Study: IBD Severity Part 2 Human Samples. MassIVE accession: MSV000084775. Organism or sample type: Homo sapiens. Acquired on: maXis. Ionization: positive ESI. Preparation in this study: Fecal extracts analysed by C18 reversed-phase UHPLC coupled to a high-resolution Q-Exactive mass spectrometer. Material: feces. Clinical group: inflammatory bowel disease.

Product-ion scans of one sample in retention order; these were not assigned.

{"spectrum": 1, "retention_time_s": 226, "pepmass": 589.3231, "MZ": [89.060, 120.083, 129.105, 133.084, 155.069, 159.093, 180.100, 217.122, 229.114, 243.131, 303.170, 305.156, 325.148, 344.176, 361.123, 362.174, 372.200, 530.707, 561.294, 571.268, 578.323, 586.061, 586.301, 586.583, 586.804, 587.300], "i": [13, 14, 14, 25, 12, 14, 25, 12, 21, 17, 13, 16, 12, 14, 11, 12, 12, 11, 11, 13, 11, 14, 88, 11, 100, 43]}

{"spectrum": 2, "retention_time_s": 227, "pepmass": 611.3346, "MZ": [70.064, 86.095, 116.068, 133.087, 143.118, 159.096, 183.144, 213.123, 215.133, 229.158, 303.170, 320.250, 345.157, 353.240, 357.081, 385.239, 458.223, 518.748, 519.247, 522.133, 552.167, 554.262, 608.309, 609.159, 609.204, 609.311], "i": [27, 40, 26, 31, 28, 36, 24, 25, 32, 41, 78, 21, 21, 22, 24, 26, 24, 22, 32, 24, 26, 23, 88, 25, 32, 100]}

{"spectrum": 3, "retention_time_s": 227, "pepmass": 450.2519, "MZ": [84.081, 86.098, 87.044, 89.059, 101.075, 116.071, 124.077, 127.086, 130.067, 133.087, 139.111, 144.080, 159.089, 166.089, 177.053, 177.111, 180.106, 191.035, 194.085, 213.077, 218.098, 221.138, 244.115, 263.138, 290.129, 297.027, 301.156, 303.121, 303.189, 365.155, 370.033, 408.428, 447.237, 447.738, 448.235, 448.739], "i": [18, 13, 7, 14, 9, 8, 7, 15, 8, 19, 6, 13, 14, 10, 8, 13, 9, 7, 7, 7, 9, 16, 6, 6, 8, 6, 9, 9, 6, 7, 6, 6, 100, 66, 36, 7]}

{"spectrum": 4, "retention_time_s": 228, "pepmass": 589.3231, "MZ": [86.096, 89.059, 120.080, 133.084, 177.110, 180.101, 213.161, 215.136, 263.138, 285.083, 290.137, 303.168, 305.156, 342.204, 344.179, 345.076, 345.154, 349.178, 358.105, 437.126, 449.226, 463.969, 467.171, 482.241, 487.185, 504.231, 531.220, 543.675, 563.245, 586.213, 586.301, 586.384, 586.803, 587.262, 587.302, 587.814], "i": [18, 10, 11, 23, 10, 13, 11, 13, 16, 11, 15, 27, 9, 13, 16, 12, 10, 11, 9, 10, 10, 11, 10, 10, 11, 10, 10, 10, 17, 13, 100, 12, 25, 22, 38, 15]}

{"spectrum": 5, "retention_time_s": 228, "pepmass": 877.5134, "MZ": [133.085, 177.114, 281.119, 303.171, 309.110, 355.170, 482.214, 489.206, 501.138, 586.181, 642.216, 754.364, 797.817, 875.453], "i": [100, 70, 57, 89, 56, 74, 55, 55, 51, 54, 56, 60, 51, 59]}

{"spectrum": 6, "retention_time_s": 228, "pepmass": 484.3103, "MZ": [70.066, 83.060, 95.057, 110.072, 112.087, 113.070, 120.082, 136.075, 137.091, 151.110, 156.077, 163.096, 169.171, 180.105, 182.082, 185.129, 195.197, 196.096, 203.084, 211.134, 233.067, 288.199, 328.159, 345.142, 349.134, 350.145, 359.443, 402.273, 414.703, 420.287, 422.303, 438.294, 439.299, 450.242, 450.748, 466.291], "i": [45, 14, 10, 94, 27, 10, 25, 17, 11, 15, 100, 10, 10, 30, 11, 11, 10, 15, 11, 24, 16, 18, 13, 19, 10, 14, 10, 14, 17, 34, 11, 76, 41, 23, 10, 54]}

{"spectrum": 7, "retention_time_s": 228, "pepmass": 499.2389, "MZ": [141.061, 169.102, 180.103, 205.064, 211.023, 211.112, 216.068, 265.117, 291.116, 292.111, 303.171, 306.076, 343.166, 361.147, 377.147, 438.215, 444.136, 468.175, 492.003], "i": [32, 52, 71, 39, 32, 33, 40, 33, 31, 33, 32, 30, 100, 33, 37, 38, 30, 46, 33]}

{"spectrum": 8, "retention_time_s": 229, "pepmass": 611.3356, "MZ": [89.060, 120.081, 133.085, 134.087, 151.096, 217.103, 287.150, 303.175, 309.167, 322.179, 334.136, 425.153, 441.235, 462.127, 470.203, 499.191, 521.154, 525.286, 525.795, 558.015, 580.142, 590.299, 608.241, 608.315, 608.812, 609.200, 609.318, 609.812], "i": [17, 6, 26, 6, 7, 6, 10, 15, 7, 6, 7, 7, 9, 6, 6, 7, 6, 6, 6, 6, 6, 16, 8, 100, 37, 7, 42, 23]}

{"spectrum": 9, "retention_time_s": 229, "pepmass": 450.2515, "MZ": [86.098, 89.059, 120.082, 124.079, 133.085, 156.080, 171.113, 177.113, 180.103, 181.055, 223.142, 236.140, 245.119, 303.089, 323.161, 339.021, 407.300, 434.110, 439.132, 448.271], "i": [49, 100, 53, 53, 85, 42, 61, 63, 47, 35, 34, 38, 39, 39, 51, 35, 38, 41, 33, 38]}

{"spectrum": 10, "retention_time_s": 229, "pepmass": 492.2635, "MZ": [84.080, 86.096, 116.073, 120.079, 166.086, 180.101, 190.089, 217.135, 220.970, 229.120, 229.156, 233.165, 234.169, 261.159, 263.144, 329.066, 330.179, 335.195, 341.110, 375.130, 391.222, 400.227, 467.792, 489.310], "i": [29, 29, 63, 46, 26, 100, 27, 24, 23, 23, 84, 51, 33, 71, 26, 36, 33, 23, 34, 27, 28, 24, 26, 45]}

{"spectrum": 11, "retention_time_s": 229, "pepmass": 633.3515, "MZ": [86.097, 89.060, 120.080, 133.088, 136.073, 219.119, 245.131, 263.137, 271.098, 327.194, 339.175, 387.059, 403.232, 410.194, 525.163, 613.381, 616.252, 630.270, 630.329, 630.835, 631.337, 631.398, 631.830], "i": [76, 51, 56, 70, 55, 61, 50, 75, 49, 52, 59, 52, 58, 66, 53, 59, 68, 70, 100, 65, 68, 69, 48]}

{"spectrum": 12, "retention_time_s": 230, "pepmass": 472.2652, "MZ": [70.065, 87.046, 89.062, 116.070, 120.081, 133.085, 144.078, 146.112, 162.091, 166.090, 171.072, 180.123, 182.095, 186.091, 229.160, 295.107, 300.147, 308.121, 325.153, 345.180, 346.176, 347.165, 395.144, 425.232, 425.998, 435.218, 437.214, 438.491, 447.230, 447.732, 469.250, 469.309, 469.749, 470.249, 470.336, 470.753], "i": [9, 8, 10, 8, 14, 24, 16, 9, 9, 12, 9, 11, 10, 9, 8, 9, 18, 11, 8, 21, 30, 20, 9, 10, 8, 13, 9, 9, 8, 9, 70, 12, 100, 31, 11, 11]}

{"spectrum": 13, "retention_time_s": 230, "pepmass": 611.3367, "MZ": [89.060, 90.063, 133.084, 155.072, 177.111, 199.101, 201.119, 217.109, 225.103, 232.131, 235.107, 250.138, 253.151, 261.132, 283.175, 287.146, 327.202, 330.165, 338.267, 369.109, 375.205, 392.322, 395.154, 412.244, 414.017, 511.194, 525.284, 547.154, 558.567, 590.312, 608.316, 608.398, 608.813, 609.244, 609.317, 611.328], "i": [4, 2, 3, 2, 5, 3, 3, 3, 3, 2, 3, 2, 2, 3, 2, 5, 2, 3, 2, 2, 3, 2, 3, 3, 2, 2, 2, 2, 2, 2, 21, 2, 5, 4, 6, 100]}

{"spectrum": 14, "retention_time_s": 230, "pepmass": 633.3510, "MZ": [89.060, 111.044, 133.085, 155.071, 180.099, 229.152, 243.113, 263.143, 303.175, 331.173, 344.185, 389.217, 432.147, 437.242, 464.978, 481.252, 493.723, 510.740, 583.078, 591.302, 621.294, 622.845, 630.329, 630.829, 631.137, 631.243, 631.324], "i": [19, 10, 67, 18, 12, 15, 12, 17, 26, 11, 11, 11, 11, 10, 12, 10, 10, 11, 12, 16, 14, 10, 100, 89, 19, 12, 52]}

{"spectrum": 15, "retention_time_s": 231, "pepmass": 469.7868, "MZ": [86.095, 89.059, 131.069, 136.077, 144.076, 156.075, 163.115, 166.089, 177.091, 180.102, 180.122, 272.136, 295.114, 300.143, 314.132, 343.161, 344.174, 345.142, 345.172, 346.150, 347.164, 350.212, 395.149, 425.231, 426.699, 450.303, 453.205, 454.182, 467.187, 467.259, 468.251], "i": [8, 10, 6, 8, 12, 11, 5, 5, 5, 8, 16, 7, 6, 7, 6, 24, 100, 9, 16, 6, 16, 6, 5, 9, 6, 6, 6, 5, 6, 13, 49]}

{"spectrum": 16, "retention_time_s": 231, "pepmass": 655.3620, "MZ": [89.058, 133.084, 173.091, 177.109, 182.078, 215.099, 221.137, 303.172, 305.166, 360.194, 393.211, 411.227, 426.246, 477.198, 524.510, 551.924, 569.329, 612.345, 622.038, 652.345, 652.850, 653.163, 653.348], "i": [23, 23, 13, 30, 14, 15, 16, 16, 17, 13, 14, 13, 14, 13, 13, 13, 17, 18, 16, 100, 54, 21, 33]}

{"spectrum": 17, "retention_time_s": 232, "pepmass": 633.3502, "MZ": [89.059, 113.062, 129.100, 131.070, 133.087, 134.088, 177.114, 180.098, 229.157, 231.158, 261.130, 279.143, 287.151, 303.162, 305.154, 322.190, 344.185, 349.181, 358.160, 373.111, 393.209, 406.244, 433.213, 437.238, 508.696, 519.230, 525.016, 575.311, 622.851, 630.267, 630.330, 630.832, 631.245, 631.331, 631.417, 631.830], "i": [7, 5, 6, 5, 15, 6, 15, 6, 5, 6, 8, 6, 8, 9, 10, 6, 8, 6, 6, 6, 19, 7, 7, 9, 7, 8, 8, 5, 6, 10, 100, 79, 9, 45, 9, 10]}

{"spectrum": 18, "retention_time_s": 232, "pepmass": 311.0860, "MZ": [80.049, 92.049, 99.056, 108.044, 109.048, 110.060, 124.052, 125.060, 127.051, 141.054, 154.061, 155.069, 156.011, 156.076, 157.078, 173.059, 218.024, 230.081, 245.107, 311.083], "i": [6, 39, 5, 73, 5, 3, 4, 4, 5, 17, 17, 6, 41, 100, 8, 13, 8, 3, 6, 9]}

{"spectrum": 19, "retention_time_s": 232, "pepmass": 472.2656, "MZ": [89.062, 110.072, 132.103, 133.086, 147.119, 156.075, 157.080, 171.082, 180.100, 215.145, 226.148, 272.142, 301.071, 307.987, 314.120, 325.009, 331.129, 332.126, 343.172, 344.169, 345.177, 346.146, 346.181, 347.167, 355.160, 367.184, 372.158, 382.209, 427.238, 429.127, 461.084, 469.216, 469.251, 469.310, 470.243, 470.300], "i": [20, 25, 13, 24, 18, 47, 42, 13, 26, 24, 15, 35, 13, 14, 15, 13, 34, 14, 14, 35, 100, 15, 18, 15, 13, 13, 17, 17, 13, 14, 20, 24, 26, 91, 20, 22]}

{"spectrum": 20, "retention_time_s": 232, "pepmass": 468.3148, "MZ": [86.096, 110.070, 111.073, 156.077, 157.080, 162.089, 180.102, 271.146, 272.140, 275.159, 285.160, 286.160, 329.146, 343.169, 344.173, 345.177, 422.299, 448.277, 466.294], "i": [3, 41, 8, 48, 8, 3, 8, 8, 7, 3, 26, 9, 3, 15, 100, 21, 3, 3, 5]}

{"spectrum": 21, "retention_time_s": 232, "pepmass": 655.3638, "MZ": [86.097, 89.061, 133.084, 177.112, 201.135, 221.139, 229.154, 245.109, 283.186, 291.181, 340.137, 348.180, 390.204, 419.224, 431.103, 463.253, 481.249, 525.202, 557.203, 562.308, 563.216, 652.344, 652.844, 653.250, 653.337], "i": [37, 76, 87, 20, 19, 28, 49, 22, 17, 20, 18, 28, 18, 21, 20, 20, 20, 20, 20, 28, 22, 100, 52, 19, 39]}

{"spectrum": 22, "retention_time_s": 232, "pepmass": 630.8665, "MZ": [89.061, 120.081, 133.084, 137.064, 149.063, 156.097, 177.117, 180.106, 197.122, 218.115, 221.138, 223.146, 262.129, 287.141, 303.170, 306.159, 317.164, 327.202, 333.062, 349.188, 372.182, 384.164, 393.156, 405.205, 457.263, 481.258, 487.345, 525.296, 563.185, 622.345, 627.316, 628.272, 629.135, 629.291], "i": [63, 22, 100, 25, 23, 19, 34, 28, 21, 38, 23, 18, 26, 20, 34, 18, 18, 22, 41, 22, 40, 28, 24, 18, 37, 21, 25, 19, 18, 26, 27, 21, 19, 33]}

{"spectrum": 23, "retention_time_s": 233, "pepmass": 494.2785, "MZ": [84.081, 86.096, 120.079, 121.090, 133.089, 144.074, 180.101, 184.075, 200.139, 215.134, 221.136, 255.136, 256.184, 257.130, 279.131, 300.032, 303.166, 311.075, 322.200, 336.650, 343.107, 362.108, 428.180, 431.242, 433.184, 439.256, 491.262, 491.764, 492.255, 492.293, 492.744, 494.272], "i": [2, 3, 2, 2, 3, 3, 3, 3, 2, 2, 2, 1, 1, 2, 2, 1, 4, 3, 2, 2, 2, 1, 2, 2, 2, 2, 6, 5, 6, 2, 3, 100]}

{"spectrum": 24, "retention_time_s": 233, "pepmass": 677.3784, "MZ": [133.089, 166.086, 177.112, 243.119, 263.137, 303.174, 304.178, 329.218, 331.183, 333.061, 368.214, 369.228, 449.200, 470.257, 540.422, 548.277, 587.847, 674.366, 674.864, 675.247, 675.299, 675.357, 675.400], "i": [77, 31, 100, 30, 43, 98, 48, 31, 35, 79, 28, 45, 48, 37, 29, 39, 32, 95, 58, 33, 32, 45, 41]}

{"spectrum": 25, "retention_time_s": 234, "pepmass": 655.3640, "MZ": [89.059, 113.059, 120.080, 131.071, 133.086, 137.062, 177.109, 229.156, 243.120, 260.098, 287.146, 303.164, 305.157, 325.154, 327.160, 341.145, 393.205, 403.096, 437.232, 440.190, 481.265, 503.240, 549.181, 551.252, 562.227, 622.024, 644.359, 652.341, 652.843, 653.275, 653.320, 653.350, 653.849], "i": [20, 8, 9, 8, 44, 9, 11, 11, 9, 8, 15, 12, 9, 8, 8, 10, 16, 15, 9, 7, 15, 8, 8, 8, 8, 8, 10, 100, 84, 9, 17, 17, 7]}

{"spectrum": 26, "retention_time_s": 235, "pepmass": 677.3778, "MZ": [131.070, 133.086, 155.076, 166.086, 177.113, 180.098, 213.081, 217.107, 283.177, 303.170, 309.188, 328.221, 333.064, 349.189, 375.200, 491.123, 528.677, 544.262, 564.250, 653.153, 663.199, 666.367, 674.353, 674.857, 675.360, 675.841], "i": [22, 77, 11, 18, 59, 20, 15, 18, 12, 26, 12, 12, 16, 36, 16, 11, 11, 11, 13, 16, 12, 26, 100, 60, 32, 19]}

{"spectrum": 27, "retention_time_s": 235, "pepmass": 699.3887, "MZ": [86.097, 89.060, 120.087, 133.083, 177.114, 187.103, 303.167, 333.061, 393.211, 437.235, 470.260, 481.261, 533.151, 579.248, 592.239, 602.529, 630.303, 644.014, 686.346, 689.383, 696.374, 696.873, 697.194, 697.393, 697.861], "i": [30, 31, 27, 72, 37, 30, 51, 47, 35, 46, 27, 30, 26, 34, 28, 25, 33, 31, 26, 49, 97, 100, 27, 29, 46]}

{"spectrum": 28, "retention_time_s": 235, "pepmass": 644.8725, "MZ": [72.078, 133.087, 144.076, 177.116, 213.162, 215.150, 217.108, 243.124, 261.135, 287.149, 303.171, 305.158, 306.148, 311.078, 333.062, 334.064, 341.131, 349.182, 352.660, 390.998, 393.203, 415.409, 433.250, 451.004, 472.348, 481.261, 482.265, 505.925, 511.299, 541.944, 591.733, 605.297, 641.324, 642.317, 642.868, 643.293], "i": [6, 21, 7, 5, 6, 7, 5, 6, 6, 8, 11, 7, 5, 8, 100, 31, 5, 6, 6, 7, 6, 5, 6, 5, 5, 7, 6, 5, 6, 6, 8, 8, 8, 6, 6, 6]}

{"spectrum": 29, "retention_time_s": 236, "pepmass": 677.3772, "MZ": [83.049, 89.060, 97.132, 111.044, 131.071, 133.085, 137.061, 166.084, 177.113, 178.115, 180.103, 221.142, 243.122, 245.136, 263.132, 289.161, 303.168, 305.173, 349.186, 375.199, 393.211, 438.238, 481.260, 511.296, 525.691, 532.232, 539.268, 569.310, 583.797, 666.385, 666.869, 674.352, 674.859, 675.252, 675.356, 675.866], "i": [8, 43, 5, 10, 7, 32, 8, 6, 18, 7, 9, 8, 8, 6, 6, 6, 13, 8, 14, 13, 11, 6, 16, 8, 6, 6, 6, 8, 6, 26, 9, 100, 78, 10, 58, 13]}

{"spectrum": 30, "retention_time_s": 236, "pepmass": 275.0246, "MZ": [202.079, 203.085, 204.089, 210.127, 232.087, 238.054, 239.058, 240.051, 241.057], "i": [42, 44, 6, 4, 4, 100, 20, 34, 7]}

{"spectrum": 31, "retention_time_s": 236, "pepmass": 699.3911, "MZ": [89.057, 133.086, 134.087, 177.113, 261.133, 331.176, 349.184, 371.219, 375.203, 394.218, 415.254, 431.274, 437.246, 481.260, 586.264, 644.014, 696.367, 696.872, 697.299, 697.364, 697.864], "i": [31, 100, 27, 45, 19, 20, 21, 16, 21, 16, 31, 15, 24, 22, 15, 55, 47, 83, 16, 53, 18]}

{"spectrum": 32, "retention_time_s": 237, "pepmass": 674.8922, "MZ": [89.059, 133.086, 134.100, 151.096, 171.110, 177.110, 199.097, 201.120, 229.153, 239.146, 263.158, 272.154, 287.148, 303.169, 304.178, 305.158, 306.156, 327.206, 331.179, 393.208, 465.181, 473.166, 482.260, 569.315, 650.807, 666.870, 667.373, 672.432, 673.240, 673.293], "i": [84, 100, 20, 20, 24, 79, 38, 24, 25, 25, 27, 23, 19, 24, 22, 23, 26, 21, 21, 23, 36, 20, 29, 21, 21, 22, 22, 29, 26, 32]}

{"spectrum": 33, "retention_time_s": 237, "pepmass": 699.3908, "MZ": [89.060, 128.074, 129.101, 131.071, 133.086, 177.112, 195.129, 199.096, 210.117, 215.141, 217.108, 239.148, 249.160, 256.097, 261.137, 273.133, 283.178, 303.172, 331.175, 349.179, 437.742, 476.270, 477.119, 481.255, 506.254, 521.255, 523.277, 526.293, 597.117, 644.012, 686.327, 688.390, 696.365, 696.872, 697.374, 697.882], "i": [30, 8, 8, 8, 61, 26, 6, 6, 5, 6, 9, 6, 5, 6, 10, 6, 10, 11, 9, 6, 8, 6, 7, 11, 5, 6, 5, 6, 6, 16, 6, 12, 100, 64, 32, 8]}

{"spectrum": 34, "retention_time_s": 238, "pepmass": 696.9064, "MZ": [89.060, 99.044, 133.086, 175.096, 177.109, 201.110, 221.143, 239.143, 283.173, 303.168, 305.170, 347.166, 349.191, 393.209, 438.236, 481.257, 525.286, 569.363, 638.299, 688.381, 688.882, 693.290, 694.354, 695.236, 695.404], "i": [23, 18, 100, 31, 27, 23, 22, 27, 21, 49, 17, 18, 25, 32, 20, 22, 33, 18, 21, 49, 33, 24, 21, 19, 22]}

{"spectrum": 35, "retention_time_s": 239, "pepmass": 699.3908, "MZ": [89.059, 90.063, 113.059, 133.086, 134.092, 143.115, 155.071, 159.095, 177.113, 195.126, 200.099, 217.139, 239.159, 243.122, 303.171, 306.157, 349.184, 375.212, 393.209, 393.711, 419.235, 422.697, 456.210, 481.261, 484.177, 491.232, 503.304, 614.339, 644.018, 688.383, 688.881, 696.370, 696.873, 697.376, 697.484, 697.866], "i": [32, 18, 7, 69, 9, 8, 10, 8, 34, 11, 7, 8, 9, 14, 25, 9, 11, 9, 9, 8, 14, 8, 8, 9, 9, 7, 8, 9, 27, 19, 9, 100, 58, 22, 7, 14]}

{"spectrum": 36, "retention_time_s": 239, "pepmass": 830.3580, "MZ": [180.102, 181.104, 303.170, 304.174, 305.177, 403.095, 528.181, 529.185, 530.190, 830.348], "i": [48, 4, 100, 22, 4, 11, 21, 5, 4, 6]}

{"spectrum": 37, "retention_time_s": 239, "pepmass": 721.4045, "MZ": [89.060, 133.085, 175.095, 177.113, 178.118, 213.123, 221.140, 229.153, 239.149, 243.122, 261.126, 283.177, 303.175, 349.179, 415.267, 472.205, 521.245, 605.590, 635.347, 640.196, 710.384, 718.251, 718.377, 718.889, 719.173, 719.286, 719.389, 719.877], "i": [25, 58, 11, 34, 13, 18, 11, 10, 12, 12, 13, 15, 10, 13, 12, 14, 11, 10, 10, 11, 10, 13, 91, 100, 12, 10, 39, 32]}

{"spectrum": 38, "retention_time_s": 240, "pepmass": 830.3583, "MZ": [180.102, 181.107, 303.170, 304.171, 391.097, 403.097, 528.180, 529.180], "i": [70, 4, 100, 17, 4, 13, 19, 8]}

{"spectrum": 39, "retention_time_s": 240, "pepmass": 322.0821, "MZ": [202.078, 203.085, 238.054, 239.057, 240.052, 273.023, 275.019], "i": [9, 12, 100, 13, 21, 5, 4]}

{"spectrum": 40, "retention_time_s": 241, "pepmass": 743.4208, "MZ": [115.078, 133.086, 177.114, 180.107, 215.142, 303.171, 371.192, 405.291, 442.131, 595.324, 635.347, 644.021, 649.674, 740.397, 740.893, 741.242, 741.415, 741.901], "i": [13, 72, 39, 16, 14, 32, 13, 14, 13, 15, 13, 33, 18, 100, 94, 14, 51, 34]}
